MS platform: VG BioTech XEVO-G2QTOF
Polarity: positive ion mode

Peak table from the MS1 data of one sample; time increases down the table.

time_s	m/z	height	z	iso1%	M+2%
266	371.207	4.4e2	-	-	-
266	467.235	3.7e2	1	33	-
266	485.235	2.1e2	-	-	-
266	209.117	1.9e2	-	-	-
266	536.249	1.8e2	-	-	-
266	377.158	1.6e2	-	-	-
266	220.179	1.4e2	-	-	-
267	608.276	5.9e2	-	-	-
267	933.268	4.0e2	1	59	-
267	607.264	3.8e2	-	-	-
267	217.159	3.3e2	-	-	-
267	414.180	2.3e2	-	-	-
267	339.104	1.7e2	-	-	-
267	416.255	1.4e2	-	-	-
267	235.172	3.5e2	-	-	-
267	797.371	3.0e2	-	-	-
267	516.208	1.6e2	-	-	-
267	419.260	1.5e2	-	-	-
267	1357.515	1.5e2	1	76	-
267	357.174	1.5e2	-	-	-
267	735.298	1.5e2	-	-	-
267	1357.830	1.5e2	-	-	-
269	381.136	6.2e2	-	-	-
269	365.142	6.0e2	-	-	-
269	665.316	2.4e2	-	-	-
269	109.101	1.9e2	-	-	-
269	130.049	1.6e2	-	-	-
269	193.158	8.6e2	1	20	-
269	191.141	7.0e2	-	-	-
269	149.044	3.7e2	-	-	-
269	381.129	3.2e2	-	-	-
269	713.284	2.7e2	-	-	-
269	1018.641	2.4e2	-	-	-
269	1018.376	2.4e2	-	-	-
269	119.085	1.7e2	-	-	-
269	584.214	1.7e2	-	-	-
269	151.074	1.5e2	-	-	-
269	147.118	1.5e2	-	-	-
269	459.299	5.8e2	1	29	-
269	547.203	4.0e2	-	-	-
269	585.223	2.7e2	-	-	-
269	176.149	2.7e2	-	-	-
269	631.314	2.4e2	-	-	-
269	794.348	2.3e2	-	-	-
269	167.067	2.1e2	-	-	-
269	158.005	2.0e2	-	-	-
269	457.276	1.7e2	-	-	-
270	622.267	4.3e2	-	-	-
270	110.019	3.6e2	-	-	-
270	181.121	2.7e2	-	-	-
270	233.148	2.2e2	-	-	-
270	1376.224	2.1e2	-	-	-
270	737.354	2.0e2	-	-	-
270	121.103	1.7e2	-	-	-
270	311.244	1.7e2	-	-	-
270	467.250	1.7e2	-	-	-
270	173.131	1.3e2	-	-	-
271	133.102	3.9e2	-	-	-
271	135.079	3.1e2	-	-	-
271	1376.868	2.4e2	-	-	-
271	467.228	1.8e2	-	-	-
271	421.263	1.8e2	-	-	-
271	485.223	1.6e2	-	-	-
271	593.308	6.9e2	-	-	-
271	558.291	6.7e2	-	-	-
271	737.336	5.4e2	-	-	-
271	1032.394	3.1e2	-	-	-
271	1032.914	2.5e2	-	-	-
271	128.951	2.4e2	-	-	-
271	309.209	2.0e2	-	-	-
272	1028.153	5.7e2	2	125	-
272	1371.204	5.5e2	-	-	-
272	563.216	4.4e2	-	-	-
272	157.999	2.7e2	-	-	-
272	1027.913	2.4e2	-	-	-
272	453.260	2.4e2	-	-	-
272	251.135	2.2e2	-	-	-
272	233.118	2.1e2	-	-	-
272	568.217	1.9e2	-	-	-
272	713.271	1.3e2	-	-	-
273	211.169	8.4e2	-	-	-
273	567.227	7.9e2	-	-	-
273	610.301	5.0e2	-	-	-
273	595.319	4.4e2	-	-	-
273	1370.513	2.9e2	-	-	-
273	457.286	2.2e2	-	-	-
273	595.287	1.6e2	-	-	-
273	299.199	1.5e2	-	-	-
273	163.112	1.3e2	-	-	-
274	167.071	7.2e2	-	-	-
274	738.349	4.2e2	-	-	-
274	217.156	1.9e2	-	-	-
274	253.180	1.8e2	-	-	-
274	810.317	1.4e2	-	-	-
275	121.063	3.9e2	-	-	-
275	550.206	3.2e2	-	-	-
275	163.039	2.4e2	-	-	-
277	451.245	7.3e2	-	-	-
277	753.318	6.1e2	-	-	-
277	565.208	4.0e2	-	-	-
